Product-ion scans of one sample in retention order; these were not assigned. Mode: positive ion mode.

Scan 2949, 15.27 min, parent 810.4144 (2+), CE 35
m/z: 665.8845 Int.: 0.089, m/z: 679.8487 Int.: 0.290, m/z: 680.6664 Int.: 0.339, m/z: 736.6032 Int.: 1.000, m/z: 737.5645 Int.: 0.167, m/z: 787.8895 Int.: 0.085, m/z: 788.5461 Int.: 0.097, m/z: 802.0621 Int.: 0.102, m/z: 1164.4817 Int.: 0.175, m/z: 1165.4720 Int.: 0.122

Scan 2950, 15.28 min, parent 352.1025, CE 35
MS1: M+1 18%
m/z: 127.0511 Int.: 0.066, m/z: 162.1611 Int.: 0.039, m/z: 190.0671 Int.: 0.101, m/z: 208.0218 Int.: 0.557, m/z: 280.1290 Int.: 0.022, m/z: 316.0081 Int.: 0.200, m/z: 334.0205 Int.: 1.000, m/z: 334.9594 Int.: 0.023

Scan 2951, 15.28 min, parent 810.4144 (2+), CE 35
m/z: 666.0722 Int.: 0.173, m/z: 679.8037 Int.: 0.326, m/z: 680.5589 Int.: 0.458, m/z: 736.3190 Int.: 0.793, m/z: 737.0982 Int.: 1.000, m/z: 787.8329 Int.: 0.122, m/z: 802.0827 Int.: 0.368, m/z: 1065.4617 Int.: 0.118, m/z: 1164.5093 Int.: 0.266, m/z: 1165.4380 Int.: 0.154

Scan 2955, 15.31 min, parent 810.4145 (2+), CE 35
m/z: 666.1006 Int.: 0.126, m/z: 679.7984 Int.: 0.262, m/z: 680.6228 Int.: 0.325, m/z: 722.6293 Int.: 0.126, m/z: 736.5875 Int.: 1.000, m/z: 737.5715 Int.: 0.156, m/z: 788.0837 Int.: 0.140, m/z: 801.7277 Int.: 0.119, m/z: 1164.4375 Int.: 0.180, m/z: 1165.4846 Int.: 0.103

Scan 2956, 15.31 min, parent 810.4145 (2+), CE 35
m/z: 665.7912 Int.: 0.160, m/z: 679.8334 Int.: 0.506, m/z: 680.5774 Int.: 0.489, m/z: 736.4016 Int.: 0.962, m/z: 737.1058 Int.: 1.000, m/z: 788.1808 Int.: 0.300, m/z: 802.0015 Int.: 0.475, m/z: 1065.4602 Int.: 0.137, m/z: 1164.4259 Int.: 0.331, m/z: 1165.5295 Int.: 0.211

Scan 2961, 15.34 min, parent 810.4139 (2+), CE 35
m/z: 679.8198 Int.: 0.267, m/z: 680.4814 Int.: 0.295, m/z: 722.6387 Int.: 0.145, m/z: 736.5569 Int.: 1.000, m/z: 737.4955 Int.: 0.211, m/z: 788.0176 Int.: 0.140, m/z: 801.7188 Int.: 0.115, m/z: 1164.4193 Int.: 0.180, m/z: 1165.4296 Int.: 0.117, m/z: 1221.5305 Int.: 0.091

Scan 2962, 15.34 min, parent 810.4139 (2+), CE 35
m/z: 666.1380 Int.: 0.207, m/z: 679.7935 Int.: 0.411, m/z: 680.5067 Int.: 0.424, m/z: 736.3447 Int.: 1.000, m/z: 736.9609 Int.: 0.728, m/z: 737.5857 Int.: 0.307, m/z: 788.0522 Int.: 0.237, m/z: 801.8047 Int.: 0.453, m/z: 1164.4340 Int.: 0.321, m/z: 1165.4553 Int.: 0.168

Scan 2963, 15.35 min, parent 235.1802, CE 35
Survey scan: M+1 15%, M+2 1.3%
m/z: 86.0567 Int.: 1.000, m/z: 151.0606 Int.: 0.021, m/z: 166.0482 Int.: 0.117

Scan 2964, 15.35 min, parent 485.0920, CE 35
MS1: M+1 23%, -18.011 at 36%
m/z: 153.0792 Int.: 0.049, m/z: 297.1423 Int.: 0.049, m/z: 314.8238 Int.: 0.064, m/z: 324.9747 Int.: 0.035, m/z: 329.2288 Int.: 0.026, m/z: 353.0328 Int.: 0.037, m/z: 362.9814 Int.: 0.028, m/z: 449.0890 Int.: 0.050, m/z: 466.3553 Int.: 0.329, m/z: 466.9671 Int.: 1.000

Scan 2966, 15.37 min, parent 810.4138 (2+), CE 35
m/z: 666.0459 Int.: 0.203, m/z: 680.0233 Int.: 0.807, m/z: 681.0812 Int.: 0.178, m/z: 722.6611 Int.: 0.220, m/z: 736.3357 Int.: 0.892, m/z: 737.1016 Int.: 1.000, m/z: 787.8576 Int.: 0.216, m/z: 801.9032 Int.: 0.338, m/z: 1164.4587 Int.: 0.343, m/z: 1165.5068 Int.: 0.178

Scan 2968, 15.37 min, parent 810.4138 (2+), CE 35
m/z: 680.0457 Int.: 0.497, m/z: 681.0493 Int.: 0.114, m/z: 722.6014 Int.: 0.115, m/z: 736.5663 Int.: 1.000, m/z: 737.5569 Int.: 0.242, m/z: 787.8078 Int.: 0.094, m/z: 801.7680 Int.: 0.220, m/z: 1065.4817 Int.: 0.090, m/z: 1164.4973 Int.: 0.210, m/z: 1165.4850 Int.: 0.094

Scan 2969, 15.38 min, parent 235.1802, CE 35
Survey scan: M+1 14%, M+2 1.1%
m/z: 86.0304 Int.: 1.000, m/z: 87.1077 Int.: 0.060, m/z: 166.0469 Int.: 0.109

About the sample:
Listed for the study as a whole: Jatropha curcas, blank sample
Mass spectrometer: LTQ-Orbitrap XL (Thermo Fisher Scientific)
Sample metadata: organism: Jatropha curcas; isolate: KDRI2022_SE15_JC0001; tissue: fruit; dev stage: stage 1 (female flower-buds)
Data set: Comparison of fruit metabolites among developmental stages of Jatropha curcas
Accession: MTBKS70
